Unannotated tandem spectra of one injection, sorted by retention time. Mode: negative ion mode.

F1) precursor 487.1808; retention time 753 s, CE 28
strong (>30%): 68.9950 112.9860
medium (5-30%): 300.9709 431.2916

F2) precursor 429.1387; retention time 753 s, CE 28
strong (>30%): 112.9861
medium (5-30%): 55.8929 68.9950 87.0090 160.9608 198.2334 217.2528 245.0934

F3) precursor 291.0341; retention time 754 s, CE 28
strong (>30%): 112.9860
medium (5-30%): 68.9948
weak (<5%): 111.8461 162.1826 216.9169 272.8438

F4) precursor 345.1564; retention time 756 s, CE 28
strong (>30%): 87.0090 112.9860 345.1547
medium (5-30%): 87.0450 163.7931 300.9806 327.1512

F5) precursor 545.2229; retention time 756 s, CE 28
strong (>30%): 68.9950 112.9861
medium (5-30%): 61.9883 94.0835 119.0677 192.1897 215.8394 300.9749

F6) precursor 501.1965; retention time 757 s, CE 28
strong (>30%): 68.9949 112.9860
medium (5-30%): 300.9690
weak (<5%): 136.9402 274.3435

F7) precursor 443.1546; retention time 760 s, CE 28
strong (>30%): 112.9860
medium (5-30%): 68.9949 87.0088 94.1303 209.1701
weak (<5%): 209.0013 373.0970

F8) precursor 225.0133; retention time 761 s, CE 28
strong (>30%): 68.9949 112.9860
medium (5-30%): 181.1226 213.2483
weak (<5%): 52.0127 55.9887 57.0347 137.0974 181.0872 210.1008 213.2719

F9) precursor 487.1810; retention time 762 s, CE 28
strong (>30%): 68.9947 112.9860
medium (5-30%): 61.9882 87.0091 96.9594 169.0675 177.0384 217.2501 300.9504 317.2012

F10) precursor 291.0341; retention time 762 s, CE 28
strong (>30%): 112.9859
medium (5-30%): 68.9949
weak (<5%): 78.0591 108.8956 109.8618 120.8771 216.9132 259.2384

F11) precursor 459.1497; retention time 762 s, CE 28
strong (>30%): 68.9951 112.9860
medium (5-30%): 215.8708 251.1466
weak (<5%): 53.9051 341.0696

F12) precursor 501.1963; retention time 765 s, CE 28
strong (>30%): 68.9950 112.9860
medium (5-30%): 81.9687 87.0089 239.7455 300.9489 300.9802

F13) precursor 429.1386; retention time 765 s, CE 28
strong (>30%): 112.9861
medium (5-30%): 52.0732 68.9949 70.9741 72.9238 120.9026 217.2647

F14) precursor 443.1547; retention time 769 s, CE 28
strong (>30%): 68.9949 112.9860
medium (5-30%): 72.9911 188.9104 217.2551

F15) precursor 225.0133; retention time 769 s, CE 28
strong (>30%): 68.9949 112.9860
medium (5-30%): 213.2616
weak (<5%): 137.0973 181.1233

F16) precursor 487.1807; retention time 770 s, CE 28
strong (>30%): 68.9950 112.9859
medium (5-30%): 87.0088 96.1059 103.9212 134.0051 213.9541 300.9586 404.2867 427.7625

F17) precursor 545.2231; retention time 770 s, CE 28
strong (>30%): 112.9860
medium (5-30%): 68.9950 69.0602 90.0795 147.8309 155.0713 160.9718 176.8995 181.9381 334.0449 403.3453

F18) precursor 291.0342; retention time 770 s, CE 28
strong (>30%): 112.9860
medium (5-30%): 68.9949
weak (<5%): 141.9230 216.9170 216.9382

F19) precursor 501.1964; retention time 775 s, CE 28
strong (>30%): 68.9949 112.9861
medium (5-30%): 58.0122 217.2513 300.9617 319.8593
weak (<5%): 50.9630 119.8533 232.7894

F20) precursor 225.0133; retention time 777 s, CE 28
strong (>30%): 112.9860
medium (5-30%): 68.9949 216.2535
weak (<5%): 59.0284 107.8691 163.1137 181.1236

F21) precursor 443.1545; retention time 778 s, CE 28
strong (>30%): 68.9948 112.9860
medium (5-30%): 68.0129 87.0089 217.2526 354.6866 370.1046

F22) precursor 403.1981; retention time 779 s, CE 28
strong (>30%): 68.9949 87.0086 112.9861 217.2566 403.2039
medium (5-30%): 61.9882 97.0656 151.0967 300.0293

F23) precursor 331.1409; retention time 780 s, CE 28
strong (>30%): 57.0347 59.0140 87.0088 112.9857 331.1377
medium (5-30%): 53.9969 182.9250 232.2864 315.2599

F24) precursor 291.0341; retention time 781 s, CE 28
strong (>30%): 68.9949 112.9860
medium (5-30%): 120.0817 217.2414
weak (<5%): 72.9621 112.0507 134.9778 169.8129 217.2615 275.2959

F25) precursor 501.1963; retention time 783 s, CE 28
strong (>30%): 68.9950 112.9860
medium (5-30%): 61.9883 80.0763 87.0084 121.9473 208.1840 300.9732

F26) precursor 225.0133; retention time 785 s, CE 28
strong (>30%): 68.9949 112.9860
weak (<5%): 121.0669 123.0933 131.0111 137.0979 181.1229 196.7809

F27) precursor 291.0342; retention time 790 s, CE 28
strong (>30%): 68.9949 112.9860
medium (5-30%): 89.1161 217.2385 217.2593 291.0385
weak (<5%): 67.9569 83.8976 92.9997

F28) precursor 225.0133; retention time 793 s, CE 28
strong (>30%): 68.9949 112.9860
weak (<5%): 57.0347 106.0078 109.9252 137.0977 149.9524 181.0877

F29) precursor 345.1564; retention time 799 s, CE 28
strong (>30%): 87.0087 112.9860 300.9608 345.1540
medium (5-30%): 57.0347 68.9951 73.0289 119.8542 280.9806

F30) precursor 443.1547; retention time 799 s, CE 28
strong (>30%): 68.9950 112.9859
medium (5-30%): 83.0252 160.9633 217.2491 251.9979

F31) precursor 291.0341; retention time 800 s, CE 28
strong (>30%): 112.9860
medium (5-30%): 68.9948 105.8860
weak (<5%): 83.9668 105.8940 120.9100 139.9005 257.2992

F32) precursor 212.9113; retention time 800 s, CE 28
strong (>30%): 168.9897
medium (5-30%): 118.9245 212.9112
weak (<5%): 169.0875 169.1233

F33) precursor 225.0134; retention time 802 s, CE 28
strong (>30%): 68.9949 112.9860
weak (<5%): 181.0867 181.1234 207.1036 218.0277

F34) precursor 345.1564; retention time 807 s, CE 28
strong (>30%): 87.0090 112.9863 217.2546 345.1559
medium (5-30%): 72.0814 135.9115

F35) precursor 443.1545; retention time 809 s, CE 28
strong (>30%): 68.9949 112.9861
medium (5-30%): 216.9283 300.9633

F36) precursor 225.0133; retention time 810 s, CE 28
strong (>30%): 68.9949 112.9860
weak (<5%): 87.0089 137.0981 218.0327

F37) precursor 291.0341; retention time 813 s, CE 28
strong (>30%): 112.9860
medium (5-30%): 68.9949
weak (<5%): 67.0268 74.0159 93.9357 246.0736

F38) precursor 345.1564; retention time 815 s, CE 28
strong (>30%): 87.0088 112.9859 345.1554
medium (5-30%): 51.9559 81.0414 191.7676 204.9037 300.9576

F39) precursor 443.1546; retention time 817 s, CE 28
strong (>30%): 68.9948 112.9860
medium (5-30%): 87.0085 92.9782 214.8003 300.9499 300.9849 386.3213 429.6779

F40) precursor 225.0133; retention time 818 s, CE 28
strong (>30%): 68.9949 112.9860
weak (<5%): 87.0089 137.0970

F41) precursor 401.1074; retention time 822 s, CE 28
strong (>30%): 112.9859
medium (5-30%): 68.9949 87.0089 94.8862 180.9124 214.2409 300.9748

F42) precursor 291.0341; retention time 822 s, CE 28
strong (>30%): 112.9860
medium (5-30%): 68.9949 217.2424
weak (<5%): 55.0535 121.8653

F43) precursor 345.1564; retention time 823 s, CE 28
strong (>30%): 87.0087 112.9859 345.1564
medium (5-30%): 57.0350 59.0141 61.0156 68.9950 107.9705 280.9834

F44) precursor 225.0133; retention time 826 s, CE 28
strong (>30%): 68.9949 112.9860
weak (<5%): 87.0091 137.0979 163.1139

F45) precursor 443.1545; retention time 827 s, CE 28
strong (>30%): 68.9950 112.9862
medium (5-30%): 87.0089 129.8637 135.1358 217.2529 258.7675 269.1295 300.9662 389.2828

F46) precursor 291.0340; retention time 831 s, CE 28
strong (>30%): 112.9860
medium (5-30%): 68.9950
weak (<5%): 63.9197 217.2377 217.2576 218.0926 253.2009 264.8885

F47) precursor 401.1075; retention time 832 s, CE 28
strong (>30%): 112.9859
medium (5-30%): 68.9948 159.8605 215.8342 248.8999 280.8139 298.9058 300.9639 337.8024

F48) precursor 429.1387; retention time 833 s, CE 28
strong (>30%): 68.9949 112.9860
medium (5-30%): 55.8983 110.9983 138.0120 155.0260 188.9071 217.2488

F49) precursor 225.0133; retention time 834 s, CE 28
strong (>30%): 68.9949 112.9860
weak (<5%): 112.9623 179.0573

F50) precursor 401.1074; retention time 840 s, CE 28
strong (>30%): 112.9860
medium (5-30%): 59.0143 60.0127 68.9948 87.0082 99.9252 300.9567
weak (<5%): 112.0864

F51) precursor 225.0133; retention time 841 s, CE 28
strong (>30%): 68.9949 112.9860
weak (<5%): 137.0973

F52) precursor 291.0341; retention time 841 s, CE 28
strong (>30%): 68.9949 112.9860
medium (5-30%): 214.7953 214.8159
weak (<5%): 73.0293 175.8232 269.0459

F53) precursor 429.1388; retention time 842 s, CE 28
strong (>30%): 68.9948 112.9859
medium (5-30%): 52.9689 58.0043 87.0088 162.0142 215.8306 215.8497

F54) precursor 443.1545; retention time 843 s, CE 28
strong (>30%): 68.9949 112.9860
medium (5-30%): 61.9883 127.0781 150.9282 216.2573 222.0755 272.0398 300.9563

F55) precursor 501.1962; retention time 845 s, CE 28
strong (>30%): 68.9949 112.9861
medium (5-30%): 56.9804 213.0458 217.2462 288.9723

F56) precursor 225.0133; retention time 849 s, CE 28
strong (>30%): 112.9860
medium (5-30%): 68.9949

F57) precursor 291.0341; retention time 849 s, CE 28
strong (>30%): 112.9860
medium (5-30%): 68.9948 214.7999
weak (<5%): 64.0975 274.0810

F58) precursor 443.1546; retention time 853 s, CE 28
strong (>30%): 68.9947 112.9860
medium (5-30%): 59.0372 110.8909 159.9632 213.2698 243.0841 285.9569 300.9720

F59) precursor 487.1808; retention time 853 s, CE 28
strong (>30%): 68.9949 112.9860
medium (5-30%): 61.9883 178.1392 300.9566 320.0037

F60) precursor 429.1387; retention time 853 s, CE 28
strong (>30%): 68.9950 112.9859
medium (5-30%): 87.0088 185.0839 217.2608 300.9744 418.7845 421.0639

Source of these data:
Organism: Mus musculus
Acquired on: Thermo Q Exactive HF hybrid Orbitrap
Study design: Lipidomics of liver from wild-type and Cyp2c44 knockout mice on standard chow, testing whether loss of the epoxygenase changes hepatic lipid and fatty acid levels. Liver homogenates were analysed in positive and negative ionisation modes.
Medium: standard chow diet
Material: liver
Dataset: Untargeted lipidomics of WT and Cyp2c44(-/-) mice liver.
